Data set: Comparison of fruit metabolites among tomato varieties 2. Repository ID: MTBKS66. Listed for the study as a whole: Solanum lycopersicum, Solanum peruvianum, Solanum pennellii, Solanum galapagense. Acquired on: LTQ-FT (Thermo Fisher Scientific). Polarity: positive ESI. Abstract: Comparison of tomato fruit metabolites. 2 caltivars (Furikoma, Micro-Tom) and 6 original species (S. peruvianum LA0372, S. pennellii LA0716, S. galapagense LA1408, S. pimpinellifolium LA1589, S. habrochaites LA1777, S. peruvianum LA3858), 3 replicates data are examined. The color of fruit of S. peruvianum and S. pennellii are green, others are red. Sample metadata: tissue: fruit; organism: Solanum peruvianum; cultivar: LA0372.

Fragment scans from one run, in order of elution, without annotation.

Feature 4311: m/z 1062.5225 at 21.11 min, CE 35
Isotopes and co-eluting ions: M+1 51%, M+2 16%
426.462|0.183
444.386|1.000
606.456|0.313
768.483|0.038
900.533|0.055
930.395|0.411

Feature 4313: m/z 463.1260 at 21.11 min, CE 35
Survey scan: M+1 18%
287.223|0.097
297.975|0.035
315.176|0.039
316.155|0.084
381.817|0.034
387.323|0.041
427.365|0.124
444.342|1.000
445.407|0.693

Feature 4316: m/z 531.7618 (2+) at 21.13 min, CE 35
195.189|0.143
222.255|0.088
293.215|0.664
306.279|0.084
337.265|0.103
348.147|0.177
351.220|0.091
366.147|0.190
403.085|0.165
450.302|0.134
482.099|0.095
485.042|0.338
495.190|0.130
513.152|1.000
514.184|0.199
600.650|0.098
674.169|0.120
857.482|0.086

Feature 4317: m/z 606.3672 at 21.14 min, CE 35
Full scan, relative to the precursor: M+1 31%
199.178|0.050
255.235|1.000
273.281|0.364
363.243|0.040
379.396|0.030
395.343|0.209
408.487|0.040
426.444|0.119
435.186|0.156
444.329|0.154
588.404|0.278

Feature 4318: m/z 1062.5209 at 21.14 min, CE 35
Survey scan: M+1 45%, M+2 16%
426.404|0.136
444.310|1.000
606.319|0.310
768.457|0.055
900.300|0.048
930.438|0.378

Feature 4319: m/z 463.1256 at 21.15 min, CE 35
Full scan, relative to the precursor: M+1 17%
273.253|0.090
283.308|0.050
287.322|0.046
315.114|0.075
316.225|0.173
341.326|0.054
373.317|0.061
381.954|0.047
385.195|0.040
387.155|0.107
388.432|0.046
398.979|0.059
402.246|0.040
426.899|0.152
427.912|0.042
444.477|1.000
445.444|0.361
446.278|0.076

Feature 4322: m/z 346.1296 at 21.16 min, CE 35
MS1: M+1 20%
165.129|0.086
166.098|0.124
167.191|0.121
225.165|0.056
244.240|0.078
253.747|0.096
263.138|0.261
265.181|0.145
271.150|0.124
272.309|0.086
288.111|0.386
289.176|1.000
300.033|0.100
302.019|0.080
303.166|0.279
304.211|0.942
328.066|0.321
337.841|0.063

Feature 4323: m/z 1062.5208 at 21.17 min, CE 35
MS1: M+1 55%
426.413|0.218
444.393|1.000
606.353|0.322
768.353|0.038
900.407|0.069
930.427|0.387
1030.310|0.031
1044.312|0.036

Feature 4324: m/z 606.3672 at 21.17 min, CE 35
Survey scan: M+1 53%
255.227|0.946
273.202|0.413
363.399|0.082
395.241|1.000
408.245|0.041
426.470|0.123
432.106|0.032
435.272|0.131
444.278|0.132
545.309|0.033
575.447|0.044
577.075|0.043
588.420|0.288
589.220|0.041

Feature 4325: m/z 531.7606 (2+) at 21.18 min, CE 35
165.103|0.161
195.122|0.535
222.130|0.154
293.151|0.297
333.507|0.094
348.869|0.094
366.101|0.129
368.932|0.162
403.221|0.140
444.571|0.099
462.261|0.094
479.512|0.241
485.094|0.094
495.211|0.317
496.325|0.163
513.180|1.000
514.259|0.551
522.294|0.108

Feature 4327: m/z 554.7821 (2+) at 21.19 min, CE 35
341.940|0.069
423.302|0.067
455.266|0.076
500.480|0.197
508.483|0.098
518.280|0.122
519.226|0.065
536.216|1.000
537.378|0.153
538.373|0.077
539.312|0.080
548.091|0.145
576.355|0.065
631.494|0.065
677.504|0.094
690.882|0.101
701.442|0.069
747.735|0.065

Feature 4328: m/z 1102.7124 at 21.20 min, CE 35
485.211|0.162
486.229|0.138
608.445|0.143
647.319|0.200
648.280|0.199
665.360|0.911
666.250|1.000
864.795|0.445
892.484|0.088
893.474|0.103
945.811|0.113
989.496|0.096
1011.770|0.189
1026.713|0.161
1044.380|0.298
1063.087|0.099
1084.019|0.300
1084.697|0.321

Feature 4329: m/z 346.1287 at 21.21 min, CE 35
137.103|0.031
165.170|0.135
166.170|0.129
181.093|0.032
243.762|0.069
272.227|0.100
285.911|0.061
288.235|0.201
289.156|1.000
302.190|0.042
303.158|0.261
304.164|0.968
325.306|0.046
328.340|0.076
336.830|0.042

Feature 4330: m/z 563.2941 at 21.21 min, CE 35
295.026|0.112
383.071|0.142
475.503|0.545
476.185|0.362
481.576|0.236
513.192|0.114
516.751|0.175
527.182|0.474
532.039|0.170
533.748|0.685
534.369|0.959
535.143|0.130
542.737|0.157
545.289|0.617
546.289|0.132
549.747|1.000
550.781|0.138
553.657|0.099

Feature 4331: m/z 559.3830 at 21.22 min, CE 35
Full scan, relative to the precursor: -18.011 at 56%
379.303|0.116
397.256|0.202
425.742|0.105
462.300|0.674
471.840|1.000
472.825|0.099
477.882|0.261
487.258|0.167
503.545|0.173
505.304|0.213
509.579|0.195
523.169|0.399
537.549|0.440
538.553|0.250
539.612|0.104
541.250|0.873
546.975|0.260
547.592|0.089

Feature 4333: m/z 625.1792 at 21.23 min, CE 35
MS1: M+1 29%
317.099|1.000
413.322|0.050
478.938|0.178
606.448|0.077
607.330|0.093

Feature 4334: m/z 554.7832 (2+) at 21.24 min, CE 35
341.555|0.081
379.263|0.083
499.739|0.106
500.420|0.126
518.275|0.379
533.086|0.080
534.034|0.143
536.247|1.000
537.342|0.105
538.285|0.106
548.519|0.073
632.869|0.121
680.604|0.082
690.692|0.110
692.106|0.139
702.461|0.103
733.940|0.137
821.789|0.076

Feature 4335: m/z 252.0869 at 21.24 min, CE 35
206.080|0.898
207.179|0.032
233.958|1.000

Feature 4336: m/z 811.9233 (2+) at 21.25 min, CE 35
666.310|0.114
667.092|0.109
680.024|0.120
680.726|0.528
681.454|0.116
723.602|0.130
736.671|0.373
737.347|1.000
738.021|0.199
788.952|0.247
793.720|0.064
802.621|0.068
1066.465|0.068
1067.423|0.066
1164.532|0.079
1165.490|0.099
1166.469|0.164
1223.562|0.069

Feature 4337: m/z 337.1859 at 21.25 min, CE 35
139.078|0.137
160.105|0.080
201.781|0.076
237.116|0.075
249.092|0.136
265.193|0.075
277.047|0.167
291.106|0.218
293.986|0.177
301.262|0.413
305.138|0.076
308.259|0.131
310.337|0.131
319.247|0.810
320.168|0.091
321.939|0.683
327.807|1.000
328.828|0.150

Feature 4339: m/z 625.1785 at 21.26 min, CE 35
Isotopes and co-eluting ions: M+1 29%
317.093|1.000
413.380|0.051
478.992|0.176
606.352|0.064
607.312|0.132

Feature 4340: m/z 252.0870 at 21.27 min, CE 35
206.065|0.946
233.993|1.000

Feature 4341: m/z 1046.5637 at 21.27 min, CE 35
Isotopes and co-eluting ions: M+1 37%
1028.468|1.000
1029.619|0.040

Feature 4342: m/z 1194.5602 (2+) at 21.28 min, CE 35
606.254|0.505
666.267|0.493
768.526|0.249
826.181|0.211
828.391|0.321
846.284|0.236
885.218|1.000
957.447|0.351
965.695|0.559
966.492|0.932
1032.180|0.281
1047.253|0.334
1104.402|0.510
1113.124|0.835
1128.287|0.390
1164.347|0.243
1266.373|0.240
1560.550|0.547

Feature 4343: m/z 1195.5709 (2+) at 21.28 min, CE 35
606.318|0.173
666.288|0.192
768.379|0.129
828.306|0.173
876.679|0.171
885.298|0.186
885.927|0.306
936.745|0.195
957.886|0.285
966.906|1.000
1047.691|0.235
1113.761|0.513
1128.791|0.229
1164.985|0.153
1560.688|0.152
1561.655|0.140
1722.523|0.167
1723.529|0.143

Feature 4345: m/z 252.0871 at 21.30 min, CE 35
206.091|0.901
233.981|1.000

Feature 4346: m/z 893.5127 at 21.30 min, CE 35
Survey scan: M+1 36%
437.173|0.258
513.443|0.080
569.145|0.062
574.944|0.109
598.925|0.149
622.399|0.091
634.294|0.121
680.426|0.113
731.097|0.313
735.594|0.283
743.677|0.266
748.076|0.165
760.994|1.000
770.825|0.077
821.117|0.080
857.593|0.092
866.285|0.141
875.376|0.480

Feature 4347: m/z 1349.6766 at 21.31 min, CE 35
1019.682|1.000
1055.699|0.513

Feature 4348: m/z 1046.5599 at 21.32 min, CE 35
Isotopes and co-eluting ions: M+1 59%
1028.523|1.000

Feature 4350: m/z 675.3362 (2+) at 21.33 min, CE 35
371.369|0.044
413.277|0.050
442.131|0.047
462.767|0.059
468.573|0.041
473.328|0.041
474.481|0.042
518.852|0.047
549.657|0.142
569.344|0.059
621.359|0.045
638.584|0.042
639.229|0.229
643.230|0.093
657.229|1.000
659.247|0.040
755.397|0.156
763.799|0.044

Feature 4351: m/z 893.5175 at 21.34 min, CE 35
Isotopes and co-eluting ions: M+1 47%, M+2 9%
401.482|0.672
415.153|0.322
430.119|0.399
534.156|0.407
563.507|0.370
580.659|0.512
593.200|0.341
599.229|0.646
712.968|0.353
731.161|1.000
746.338|0.616
760.941|0.934
768.178|0.447
803.633|0.343
835.688|0.357
857.322|0.321
862.702|0.455
875.054|0.604

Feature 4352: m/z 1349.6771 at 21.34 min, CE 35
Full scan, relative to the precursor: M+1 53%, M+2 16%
1187.586|1.000

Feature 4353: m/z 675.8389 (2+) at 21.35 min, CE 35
397.139|0.046
408.287|0.046
500.302|0.261
513.375|0.066
518.109|0.081
529.523|0.066
585.562|0.075
603.257|0.049
622.341|0.071
631.374|0.098
639.311|0.089
640.229|0.189
643.484|0.124
644.507|0.065
657.207|1.000
658.370|0.335
750.611|0.068
827.701|0.047

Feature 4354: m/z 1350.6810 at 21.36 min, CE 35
911.208|1.000
1138.316|0.526
1218.857|0.807

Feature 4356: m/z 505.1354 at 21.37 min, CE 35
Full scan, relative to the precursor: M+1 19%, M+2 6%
163.154|0.193
177.130|0.064
219.209|0.074
241.264|0.056
325.207|0.080
336.651|0.059
343.154|0.123
396.443|0.057
416.441|0.068
436.290|0.077
444.331|1.000
445.466|0.380
451.405|0.065
458.844|0.133
469.244|0.086
486.471|0.285
487.334|0.662
488.336|0.094

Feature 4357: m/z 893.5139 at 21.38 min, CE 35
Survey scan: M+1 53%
563.072|0.290
575.414|0.260
578.385|0.232
598.961|0.426
653.585|0.129
679.063|0.167
712.984|0.289
727.553|0.132
731.224|1.000
754.419|0.272
761.305|0.167
779.909|0.163
802.667|0.288
813.129|0.206
857.109|0.388
869.916|0.126
875.168|0.475
875.917|0.239

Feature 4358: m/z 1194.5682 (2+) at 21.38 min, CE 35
606.327|0.167
666.286|0.222
768.389|0.155
828.296|0.218
855.695|0.345
876.966|0.167
885.759|0.818
936.818|0.242
966.772|1.000
1047.856|0.205
1104.410|0.167
1105.334|0.183
1113.752|0.540
1128.563|0.180
1164.772|0.173
1266.453|0.154
1560.512|0.156
1561.513|0.213

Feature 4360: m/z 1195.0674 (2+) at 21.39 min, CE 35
606.298|0.151
666.375|0.257
828.435|0.244
855.395|0.209
876.363|0.212
885.283|0.350
936.359|0.158
957.522|0.138
966.610|1.000
1044.444|0.122
1047.434|0.147
1104.445|0.193
1113.326|0.394
1128.477|0.217
1164.598|0.137
1266.496|0.177
1560.482|0.220
1722.525|0.178

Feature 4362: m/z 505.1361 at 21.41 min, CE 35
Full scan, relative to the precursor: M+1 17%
180.996|0.079
245.163|0.076
273.172|0.083
322.313|0.079
343.288|0.190
403.249|0.083
415.096|0.284
424.309|0.070
444.272|1.000
451.267|0.075
455.063|0.129
461.127|0.077
469.336|0.171
477.278|0.069
486.441|0.286
487.193|0.871
488.082|0.072
496.044|0.097

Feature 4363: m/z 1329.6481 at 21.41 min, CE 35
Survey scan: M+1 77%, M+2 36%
458.473|1.000

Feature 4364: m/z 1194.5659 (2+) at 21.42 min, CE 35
606.373|0.181
666.358|0.288
828.302|0.260
846.687|0.200
855.618|0.289
876.751|0.267
885.789|0.804
936.788|0.331
957.774|0.207
966.738|1.000
967.434|0.176
1048.089|0.230
1104.590|0.228
1113.783|0.697
1128.744|0.203
1164.969|0.180
1561.433|0.191
1723.585|0.227

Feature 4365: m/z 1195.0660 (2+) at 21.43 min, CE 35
606.357|0.315
666.371|0.433
768.369|0.205
828.378|0.307
855.340|0.305
876.467|0.305
885.447|0.649
936.509|0.264
957.506|0.295
966.317|1.000
966.979|0.284
1047.392|0.225
1104.400|0.360
1113.321|0.553
1128.614|0.197
1266.432|0.205
1560.433|0.354
1722.528|0.370

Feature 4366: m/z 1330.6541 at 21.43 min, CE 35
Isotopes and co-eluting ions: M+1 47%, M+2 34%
1112.454|1.000
1233.069|0.116
1270.792|0.534
1312.716|0.406

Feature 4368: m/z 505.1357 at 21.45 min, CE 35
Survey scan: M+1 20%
257.157|0.228
273.280|0.054
274.148|0.073
283.263|0.068
329.268|0.071
345.251|0.086
384.321|0.059
405.853|0.093
414.829|0.094
416.054|0.125
430.380|0.055
444.419|0.513
445.348|0.410
451.326|0.149
461.498|0.056
469.463|0.279
486.285|0.365
487.218|1.000

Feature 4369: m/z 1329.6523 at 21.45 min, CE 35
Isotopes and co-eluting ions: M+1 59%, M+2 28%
875.141|1.000
967.702|0.600
1311.642|0.560

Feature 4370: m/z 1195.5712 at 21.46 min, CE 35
417.500|1.000
555.483|0.491
666.928|0.517
691.468|0.462
847.382|0.709
857.673|0.661
923.435|0.611
967.292|0.573
968.307|0.818
969.198|0.519
1021.558|0.417
1026.091|0.586
1027.553|0.904
1065.647|0.454
1085.848|0.821
1121.890|0.462
1130.886|0.558
1179.164|0.968

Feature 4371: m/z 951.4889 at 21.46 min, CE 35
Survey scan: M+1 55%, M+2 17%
317.365|0.302
318.024|0.215
331.224|0.495
334.056|0.249
443.089|0.117
481.152|0.219
527.414|0.149
624.523|0.137
652.189|0.387
787.185|0.403
789.146|1.000
812.104|0.119
854.312|0.200
861.783|0.180
891.351|0.126
918.437|0.375
933.602|0.293
935.139|0.345

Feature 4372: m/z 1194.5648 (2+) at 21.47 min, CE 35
606.398|0.222
666.318|0.420
768.462|0.130
828.203|0.262
876.476|0.242
885.394|0.608
936.513|0.234
957.348|0.213
966.507|1.000
1032.362|0.213
1047.395|0.236
1104.499|0.286
1113.432|0.788
1128.521|0.179
1164.407|0.158
1266.530|0.214
1560.390|0.175
1722.486|0.370

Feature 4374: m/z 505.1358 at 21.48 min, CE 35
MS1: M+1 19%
239.166|0.218
257.231|0.167
277.106|0.112
279.096|0.096
281.188|0.153
337.328|0.110
355.285|0.122
415.303|0.116
424.082|0.201
431.407|0.146
444.338|0.410
445.328|0.423
451.355|0.141
459.229|0.099
469.338|0.361
486.344|0.215
487.323|1.000
496.759|0.083

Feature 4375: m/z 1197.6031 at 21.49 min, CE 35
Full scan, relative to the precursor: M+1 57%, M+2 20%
589.324|0.203
609.411|0.181
669.559|0.186
806.815|0.432
856.822|0.546
878.175|0.429
879.066|0.373
901.604|0.300
960.179|0.507
969.276|0.342
1011.039|0.196
1034.333|0.350
1106.125|0.540
1114.468|0.224
1115.773|1.000
1178.248|0.200
1179.305|0.394
1179.912|0.659

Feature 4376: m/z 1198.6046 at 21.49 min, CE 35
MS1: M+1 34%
414.253|0.069
559.087|0.112
560.234|0.052
621.071|0.102
717.477|0.249
732.529|0.138
741.306|0.160
813.364|0.209
858.115|0.163
939.364|0.086
1035.428|0.157
1036.620|0.039
1057.672|0.056
1065.570|0.210
1108.429|0.089
1129.320|1.000
1179.999|0.169
1180.702|0.100

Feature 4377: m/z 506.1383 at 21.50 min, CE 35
177.116|0.168
195.239|0.483
240.201|0.207
298.294|0.161
443.444|0.207
444.467|0.299
445.296|0.250
459.004|0.213
466.005|0.303
468.948|0.163
470.199|0.227
471.054|0.169
483.683|0.147
487.476|0.808
488.402|1.000
489.268|0.265
493.806|0.146
495.188|0.230

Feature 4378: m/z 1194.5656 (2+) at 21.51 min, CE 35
606.365|0.228
666.420|0.414
804.438|0.199
828.276|0.220
855.498|0.354
885.403|0.546
936.489|0.216
957.409|0.294
966.596|0.856
1032.473|0.352
1047.364|0.181
1104.465|0.251
1113.456|1.000
1128.530|0.289
1164.451|0.235
1266.462|0.220
1560.435|0.222
1722.671|0.241

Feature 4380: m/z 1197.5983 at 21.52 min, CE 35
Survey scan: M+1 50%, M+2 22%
414.806|0.354
559.548|0.658
599.485|0.344
609.240|0.394
667.423|0.563
886.826|0.592
959.121|0.405
961.369|0.331
1016.385|0.355
1026.132|0.526
1033.829|0.332
1035.391|0.487
1050.230|0.434
1073.335|0.340
1130.633|1.000
1135.564|0.386
1175.760|0.499
1179.476|0.361

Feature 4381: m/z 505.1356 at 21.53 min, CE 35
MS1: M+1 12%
195.209|0.216
325.266|0.120
327.390|0.101
343.213|0.148
368.340|0.084
371.259|0.098
413.154|0.168
430.329|1.000
431.389|0.560
444.351|0.412
445.321|0.396
450.715|0.126
451.421|0.112
459.222|0.096
469.278|0.311
486.534|0.632
487.300|0.856
489.213|0.112

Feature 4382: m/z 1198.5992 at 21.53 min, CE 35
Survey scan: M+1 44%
416.575|0.314
812.321|1.000
1035.993|0.422
1106.799|0.123

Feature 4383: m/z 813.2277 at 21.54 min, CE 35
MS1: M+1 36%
627.954|0.067
667.183|0.174
667.944|0.120
681.071|0.429
681.995|0.364
723.062|0.064
723.845|0.100
724.613|0.158
736.686|0.182
737.527|0.788
738.511|1.000
739.478|0.074
789.654|0.173
790.356|0.151
790.972|0.083
795.288|0.208
796.132|0.092
803.902|0.145

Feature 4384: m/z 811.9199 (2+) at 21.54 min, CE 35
666.294|0.079
666.987|0.118
679.830|0.072
680.702|0.462
681.492|0.097
723.208|0.146
724.029|0.058
728.725|0.054
736.650|0.262
737.437|1.000
788.839|0.170
789.529|0.061
794.120|0.123
1066.603|0.058
1067.460|0.056
1164.443|0.052
1165.515|0.110
1166.520|0.155

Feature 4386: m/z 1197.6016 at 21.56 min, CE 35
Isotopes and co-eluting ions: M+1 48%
504.345|0.169
559.777|0.333
591.510|0.118
657.766|0.653
792.434|0.256
805.802|0.348
811.561|0.293
887.262|0.506
893.118|0.251
898.912|0.685
939.250|0.143
960.470|0.174
1021.492|0.526
1046.259|0.412
1107.385|0.255
1116.553|0.312
1166.759|0.995
1179.580|1.000

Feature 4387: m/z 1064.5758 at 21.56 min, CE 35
428.467|0.040
932.587|0.039
1046.513|1.000

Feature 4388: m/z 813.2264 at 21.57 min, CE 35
650.278|0.047
666.590|0.139
667.768|0.092
680.613|0.271
681.323|0.132
681.945|0.300
723.372|0.050
724.923|0.061
729.159|0.072
737.127|0.348
738.209|1.000
739.014|0.150
789.783|0.242
790.437|0.055
795.048|0.160
803.566|0.085

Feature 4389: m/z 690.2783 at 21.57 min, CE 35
217.015|0.046
338.146|0.049
366.386|0.041
378.424|0.047
388.959|0.038
459.405|0.051
488.993|0.044
492.270|0.077
518.960|0.053
526.838|0.078
533.897|0.074
554.310|1.000
556.149|0.061
578.515|0.036
616.368|0.052
636.311|0.055
654.212|0.206
672.253|0.585

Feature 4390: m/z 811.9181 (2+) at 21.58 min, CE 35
666.512|0.141
679.810|0.057
680.686|0.511
681.510|0.097
723.235|0.146
736.226|0.113
737.231|1.000
737.970|0.258
788.816|0.198
789.473|0.079
793.761|0.066
794.387|0.081
1066.553|0.070
1164.627|0.071
1165.568|0.107
1166.476|0.169
1222.602|0.054
1223.586|0.053

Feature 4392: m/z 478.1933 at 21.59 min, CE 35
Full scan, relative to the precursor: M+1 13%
165.177|0.043
180.034|0.051
195.086|1.000

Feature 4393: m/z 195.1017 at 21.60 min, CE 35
135.143|0.043
138.072|0.080
150.084|0.051
163.052|0.067
164.075|0.110
165.153|0.092
180.092|1.000

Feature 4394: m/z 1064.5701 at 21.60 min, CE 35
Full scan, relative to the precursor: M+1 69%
428.416|0.039
932.406|0.042
1046.547|1.000

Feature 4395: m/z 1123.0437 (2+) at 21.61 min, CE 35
504.290|0.051
804.412|0.077
863.437|0.040
885.363|0.200
966.455|0.037
994.713|0.092
1032.333|0.063
1037.567|0.038
1047.435|0.091
1048.602|0.049
1062.294|0.056
1065.530|1.000
1083.380|0.044
1095.558|0.046
1105.010|0.051
1105.687|0.181
1722.529|0.095

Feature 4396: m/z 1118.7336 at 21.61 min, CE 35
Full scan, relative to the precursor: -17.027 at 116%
333.267|0.319
407.942|0.162
479.089|0.184
483.171|0.691
595.744|0.167
754.101|0.205
815.312|0.149
910.705|0.265
957.630|0.801
968.720|0.167
971.816|0.923
987.457|0.434
999.388|0.335
1015.647|1.000
1038.664|0.183
1057.480|0.426
1087.341|0.234
1100.748|0.829

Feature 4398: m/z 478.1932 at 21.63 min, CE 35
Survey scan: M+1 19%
165.074|0.048
180.090|0.050
195.083|1.000

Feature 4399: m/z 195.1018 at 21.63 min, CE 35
135.026|0.040
138.130|0.067
150.165|0.038
163.014|0.074
164.089|0.114
165.141|0.095
180.063|1.000

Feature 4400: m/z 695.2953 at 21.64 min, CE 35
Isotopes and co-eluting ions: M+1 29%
462.208|0.033
506.121|0.038
519.894|0.081
538.182|0.034
627.231|0.078
645.222|0.281
663.315|0.141
677.210|1.000

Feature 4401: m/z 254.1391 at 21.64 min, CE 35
97.125|0.101
103.127|0.100
126.106|0.055
130.020|0.047
168.076|0.062
169.105|0.042
172.008|0.043
205.872|0.042
208.077|0.244
209.103|0.811
213.072|0.130
222.971|0.208
225.279|0.159
232.141|0.077
232.946|0.068
236.042|1.000
237.257|0.103
239.218|0.092

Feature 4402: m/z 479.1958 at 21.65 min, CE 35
165.137|0.079
180.143|0.046
195.100|0.887
196.189|1.000
317.162|0.155
329.347|0.033
341.106|0.036
443.385|0.036
461.251|0.128
470.123|0.035

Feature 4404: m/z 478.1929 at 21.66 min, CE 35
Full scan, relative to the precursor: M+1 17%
165.176|0.046
180.041|0.053
195.083|1.000
